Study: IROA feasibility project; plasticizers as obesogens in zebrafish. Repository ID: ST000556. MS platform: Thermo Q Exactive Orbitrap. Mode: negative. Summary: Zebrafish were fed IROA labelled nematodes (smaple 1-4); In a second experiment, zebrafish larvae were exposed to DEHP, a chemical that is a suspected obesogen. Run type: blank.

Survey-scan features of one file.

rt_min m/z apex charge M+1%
0.05 118.992 4.3e4 - -
0.06 135.971 4.1e4 - -
0.06 162.983 3.9e4 - -
0.06 113.989 2.8e4 - -
0.06 171.934 2.1e4 - -
0.06 168.876 4.4e4 - -
0.06 248.960 4.1e4 - -
0.06 167.872 3.2e4 - -
0.06 124.886 3.1e4 - -
0.06 140.986 2.8e4 - -
0.06 215.011 2.7e4 - -
0.06 82.040 2.1e4 - -
0.06 95.025 1.7e4 - -
0.06 114.990 1.5e4 - -
0.06 115.929 1.5e4 - -
0.06 113.929 1.4e4 - -
0.06 159.947 9.8e3 - -
0.07 158.979 4.3e4 - -
0.07 194.906 3.8e4 - -
0.07 133.910 3.6e4 - -
0.07 196.921 3.6e4 - -
0.07 472.760 3.5e4 - -
0.07 256.920 3.5e4 - -
0.07 378.850 3.2e4 - -
0.07 178.949 3.1e4 - -
0.07 111.934 3.1e4 - -
0.07 162.933 3.1e4 - -
0.07 486.761 3.0e4 - -
0.07 406.847 2.9e4 - -
0.07 104.929 2.7e4 - -
0.07 238.891 2.6e4 - -
0.07 150.916 2.4e4 - -
0.07 238.916 2.4e4 - -
0.07 120.939 2.3e4 - -
0.07 101.952 2.3e4 - -
0.07 186.932 2.3e4 - -
0.07 90.933 2.3e4 - -
0.07 321.872 2.2e4 - -
0.07 225.897 2.1e4 - -
0.07 179.903 1.8e4 - -
0.07 255.916 1.6e4 - -
0.07 217.866 1.5e4 - -
0.07 99.949 3.4e4 - -
0.07 207.931 3.2e4 - -
0.07 185.933 2.9e4 - -
0.07 116.035 2.6e4 - -
0.07 118.944 2.0e4 - -
0.07 184.929 1.6e4 - -
0.07 135.907 6.8e3 - -
0.07 99.020 4.6e4 - -
0.07 98.024 4.4e4 - -
0.07 114.019 4.3e4 - -
0.07 124.028 4.0e4 - -
0.07 112.004 3.9e4 - -
0.07 113.035 3.8e4 - -
0.07 111.020 3.8e4 - -
0.07 102.019 3.4e4 - -
0.07 157.026 3.4e4 - -
0.07 169.026 3.2e4 - -
0.07 129.936 3.1e4 - -
0.07 231.932 2.9e4 - -
0.07 96.009 2.3e4 - -
0.07 86.024 2.2e4 - -
0.07 103.920 1.8e4 - -
0.07 155.991 1.5e4 - -
0.07 100.933 1.1e4 - -
0.07 217.962 1.1e4 - -
0.07 96.033 1.1e4 - -
0.07 109.004 1.0e4 - -
0.07 157.931 8.4e3 - -
0.08 344.881 4.1e4 - -
0.08 185.913 4.0e4 - -
0.08 173.926 3.2e4 - -
0.08 256.901 2.6e4 - -
0.08 227.900 2.5e4 - -
0.08 186.917 2.4e4 - -
0.08 318.872 2.1e4 - -
0.08 260.897 1.4e4 - -
0.08 290.862 1.1e4 - -
0.08 229.915 2.0e4 - -
0.08 109.986 1.4e4 - -
0.08 317.896 1.1e4 - -
0.08 366.863 9.3e3 - -
0.09 205.840 2.6e4 - -
0.09 88.899 1.5e4 - -
0.09 97.040 1.7e4 - -
0.09 257.819 1.6e4 - -
0.09 199.805 4.3e4 - -
0.09 166.924 2.4e4 - -
0.09 115.051 1.8e4 - -
0.09 201.802 1.2e4 - -
0.10 255.822 1.9e4 - -
0.10 208.917 1.6e4 - -
0.10 78.958 1.4e4 - -
0.11 207.836 1.9e4 - -
0.11 252.907 9.1e3 - -
0.11 231.955 8.3e3 - -
0.11 146.946 2.9e4 - -
0.11 101.007 1.5e4 - -
0.11 154.928 7.7e3 - -
0.11 82.971 2.1e4 - -
0.11 92.928 1.4e4 - -
0.11 154.898 7.8e3 - -
0.12 104.953 2.1e4 - -
0.12 136.932 1.7e4 - -
0.12 80.974 4.2e4 - -
0.12 259.875 1.4e4 - -
0.13 88.901 3.2e4 - -
0.13 232.914 9.4e3 - -
0.13 178.977 1.5e4 - -
0.13 238.878 1.0e4 - -
0.13 94.924 8.1e3 - -
0.14 182.988 5.3e3 - -
0.15 97.004 1.6e4 - -
0.15 137.981 8.4e3 - -
0.15 246.944 7.9e3 - -
0.15 128.035 1.0e4 - -
0.16 146.009 1.3e4 - -
0.17 138.031 2.5e4 - -
0.17 103.014 4.3e4 - -
0.18 74.024 9.9e3 - -
0.18 231.978 5.4e3 - -
0.18 88.901 3.6e4 - -
0.18 100.988 2.6e4 - -
0.19 211.981 1.4e4 - -
0.19 132.030 3.9e4 - -
0.19 189.999 1.2e4 - -
0.21 92.007 3.4e4 - -
0.21 184.970 9.9e3 - -
0.23 231.931 1.4e4 - -
0.24 246.945 7.5e3 - -
0.25 254.884 8.8e3 - -
0.26 118.965 9.8e3 - -
0.27 202.970 1.3e4 - -
0.27 172.970 1.1e4 - -
0.27 158.009 5.3e3 - -
0.28 94.980 8.6e3 - -
0.28 204.980 1.1e4 - -
0.29 242.906 5.4e3 - -
0.30 146.009 1.2e4 - -
0.31 222.947 1.1e4 - -
0.32 110.036 9.8e3 - -
0.32 148.944 9.1e3 - -
0.33 132.995 1.2e4 - -
0.33 176.961 1.1e4 - -
0.34 226.928 5.4e3 - -
0.35 121.030 1.0e4 - -
0.35 96.009 9.9e3 - -
0.35 308.915 5.5e3 - -
0.35 150.962 1.1e4 - -
0.35 89.077 2.1e4 - -
0.35 231.955 5.4e3 - -
0.36 100.988 3.0e4 - -
0.36 87.008 2.7e4 - -
0.36 97.040 5.6e3 - -
0.36 118.965 5.4e3 - -
0.36 196.941 5.6e3 - -
0.37 198.894 9.3e3 - -
0.38 306.944 5.3e3 - -
0.39 219.893 1.0e4 - -
0.39 313.946 5.7e3 - -
0.40 134.994 3.8e4 - -
0.41 308.915 9.4e3 - -
0.42 222.947 1.0e4 - -
0.42 340.936 9.3e3 - -
0.42 103.999 5.6e3 - -
0.43 226.928 5.6e3 - -
0.44 78.958 1.3e4 - -
0.44 138.965 1.3e4 - -
0.45 157.979 5.4e3 - -
0.46 219.893 5.9e3 - -
0.46 306.944 5.5e3 - -
0.47 290.948 1.2e4 - -
0.47 238.877 1.1e4 - -
0.47 246.970 9.4e3 - -
0.48 88.901 3.9e4 - -
0.48 446.898 9.1e3 - -
0.48 330.923 8.4e3 - -
0.49 312.895 1.4e4 - -
0.49 524.861 5.8e3 - -
0.50 186.965 3.3e4 - -
0.50 112.999 3.1e4 - -
0.50 89.024 1.6e4 - -
0.50 127.999 9.7e3 - -
0.51 100.988 3.3e4 - -
0.51 86.024 1.0e4 - -
0.51 424.920 2.4e4 - -
0.51 196.941 5.5e3 - -
0.52 144.945 9.3e3 - -
0.52 189.999 8.0e3 - -
0.53 178.984 4.2e4 - -
0.53 118.987 1.6e4 - -
0.53 198.894 9.7e3 - -
0.54 150.962 1.0e4 - -
0.54 103.999 9.0e3 - -
0.55 89.077 2.0e4 - -
0.55 259.876 1.6e4 - -
0.56 306.943 5.5e3 - -
0.56 164.962 1.1e4 - -
0.56 120.002 1.1e4 - -
